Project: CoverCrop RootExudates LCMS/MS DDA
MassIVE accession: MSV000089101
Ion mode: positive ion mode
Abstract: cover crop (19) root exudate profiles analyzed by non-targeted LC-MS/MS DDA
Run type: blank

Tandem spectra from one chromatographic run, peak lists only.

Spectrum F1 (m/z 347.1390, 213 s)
231.080 (100), 98.104 (92), 157.971 (65), 231.091 (64), 299.091 (63), 218.110 (51), 137.062 (48), 147.039 (44), 176.082 (44), 257.099 (43)

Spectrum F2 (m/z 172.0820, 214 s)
157.087 (100), 116.059 (34), 91.059 (30), 115.054 (28), 117.060 (26), 91.064 (26), 91.053 (22), 117.066 (20), 116.066 (16), 71.932 (12)

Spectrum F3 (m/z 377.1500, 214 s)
333.149 (100), 313.168 (80), 96.087 (56), 72.954 (53), 86.100 (52), 156.081 (48), 215.109 (48), 361.255 (47), 309.073 (43), 318.156 (42)

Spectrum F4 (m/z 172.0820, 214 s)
157.093 (100), 115.056 (72), 116.066 (72), 117.059 (68), 91.054 (56), 157.081 (54), 156.079 (50), 128.060 (34), 170.101 (34), 158.085 (33)

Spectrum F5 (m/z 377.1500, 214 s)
330.098 (100), 348.179 (85), 171.124 (78), 172.125 (78), 99.088 (69), 245.097 (67), 301.142 (67), 179.085 (64), 111.053 (55), 216.121 (55)

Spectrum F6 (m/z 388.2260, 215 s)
133.088 (100), 89.060 (95), 278.156 (13), 311.136 (10), 177.115 (7), 206.127 (7), 129.107 (6), 218.093 (6), 158.094 (6), 284.038 (5)

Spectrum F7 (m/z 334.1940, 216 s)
215.127 (100), 125.099 (11), 97.105 (11), 216.137 (10), 252.135 (6), 242.170 (5), 317.195 (5), 188.963 (5), 209.094 (5), 290.152 (5)

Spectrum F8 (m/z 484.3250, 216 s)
227.178 (100), 196.107 (27), 340.263 (21), 438.219 (18), 241.153 (18), 114.100 (17), 366.744 (16), 439.179 (15), 244.199 (15), 114.089 (15)

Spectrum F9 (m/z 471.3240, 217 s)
341.246 (100), 323.667 (93), 245.189 (73), 407.236 (73), 453.345 (73), 242.183 (67), 358.214 (55), 228.157 (52), 454.358 (51), 322.248 (49)

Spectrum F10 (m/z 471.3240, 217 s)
453.341 (100), 114.094 (60), 172.111 (46), 358.279 (46), 245.188 (34), 327.286 (30), 368.201 (27), 377.064 (27), 409.171 (27), 174.043 (24)

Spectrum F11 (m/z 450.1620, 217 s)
391.114 (100), 104.109 (74), 392.114 (34), 267.116 (19), 406.293 (15), 243.137 (15), 279.107 (14), 178.093 (14), 247.031 (13), 306.161 (12)

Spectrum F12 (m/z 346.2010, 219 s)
187.146 (100), 264.137 (15), 142.130 (13), 181.073 (11), 101.071 (11), 183.970 (10), 268.988 (9), 188.140 (9), 283.008 (8), 133.992 (8)

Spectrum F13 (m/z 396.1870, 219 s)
252.076 (100), 316.226 (83), 221.090 (75), 225.025 (62), 271.160 (59), 378.238 (53), 193.073 (49), 236.073 (47), 73.037 (46), 259.140 (45)

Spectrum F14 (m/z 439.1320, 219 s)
293.099 (100), 112.123 (18), 285.121 (16), 213.127 (12), 169.100 (11), 227.089 (11), 275.052 (11), 297.100 (10), 261.091 (10), 294.098 (9)

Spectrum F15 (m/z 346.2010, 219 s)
187.145 (100), 181.075 (28), 142.123 (20), 185.094 (17), 101.074 (15), 173.075 (12), 303.135 (12), 123.057 (11), 123.047 (11), 154.032 (11)

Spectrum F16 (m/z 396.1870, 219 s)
72.050 (100), 283.127 (100), 70.064 (100), 282.141 (96), 170.043 (90), 272.081 (77), 186.079 (71), 132.046 (69), 317.988 (69), 149.068 (67)

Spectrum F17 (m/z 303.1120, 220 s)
286.044 (100), 286.187 (96), 245.129 (90), 212.079 (87), 211.089 (83), 81.073 (75), 173.076 (70), 222.113 (46), 249.044 (41), 88.954 (39)

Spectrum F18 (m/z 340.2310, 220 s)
209.165 (100), 322.249 (47), 96.082 (21), 210.164 (18), 227.177 (16), 114.092 (16), 113.107 (14), 287.119 (13), 191.043 (12), 112.123 (11)

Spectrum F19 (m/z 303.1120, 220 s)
173.086 (100), 268.175 (73), 228.111 (67), 264.996 (62), 245.136 (57), 181.800 (49), 221.147 (49), 239.062 (48), 259.117 (48), 265.121 (48)

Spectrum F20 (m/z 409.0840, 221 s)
233.079 (100), 287.178 (32), 237.081 (31), 369.153 (28), 279.012 (26), 365.176 (22), 227.102 (22), 394.029 (20), 86.097 (19), 104.045 (18)

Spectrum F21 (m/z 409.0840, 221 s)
233.078 (100), 120.087 (88), 237.094 (84), 320.201 (78), 364.173 (77), 264.150 (75), 329.069 (74), 158.015 (72), 263.945 (69), 279.031 (69)

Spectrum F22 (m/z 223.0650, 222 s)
97.972 (100), 149.066 (24), 141.081 (17), 105.073 (14), 134.038 (14), 208.063 (12), 160.080 (12), 164.132 (11), 96.979 (10), 97.070 (10)

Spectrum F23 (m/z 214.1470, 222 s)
112.112 (100), 83.085 (16), 91.056 (11), 85.062 (9), 55.055 (7), 70.071 (7), 84.963 (7), 199.098 (6), 114.098 (6), 212.105 (6)

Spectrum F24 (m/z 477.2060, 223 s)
123.019 (100), 255.886 (68), 336.061 (59), 414.159 (38), 379.191 (35), 120.077 (33), 354.974 (30), 158.049 (27), 208.112 (26), 460.264 (26)

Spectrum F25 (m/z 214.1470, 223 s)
112.112 (100), 83.089 (26), 85.068 (23), 55.057 (12), 83.082 (11), 154.170 (9), 167.083 (7), 79.054 (7), 91.058 (7), 132.103 (7)

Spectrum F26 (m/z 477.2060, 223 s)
72.086 (100), 432.127 (83), 278.103 (41), 335.023 (41), 185.021 (38), 333.074 (38), 378.236 (37), 305.163 (34), 211.074 (32), 350.207 (32)

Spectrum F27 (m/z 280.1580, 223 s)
154.087 (100), 94.065 (53), 202.055 (26), 136.074 (20), 120.080 (10), 201.042 (9), 84.103 (9), 202.044 (6), 79.058 (5), 180.051 (5)

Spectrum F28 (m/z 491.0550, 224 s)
329.090 (100), 427.079 (66), 220.092 (51), 427.092 (32), 363.077 (30), 329.117 (26), 283.036 (25), 363.096 (20), 120.081 (12), 311.177 (12)

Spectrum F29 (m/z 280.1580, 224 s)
154.087 (100), 202.050 (72), 201.049 (54), 94.064 (52), 136.077 (41), 202.065 (26), 220.177 (14), 94.071 (12), 266.157 (9), 121.080 (8)

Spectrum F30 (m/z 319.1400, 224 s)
147.084 (100), 302.070 (100), 238.108 (92), 193.058 (75), 208.109 (75), 211.043 (75), 183.122 (73), 259.077 (71), 174.135 (69), 228.100 (63)
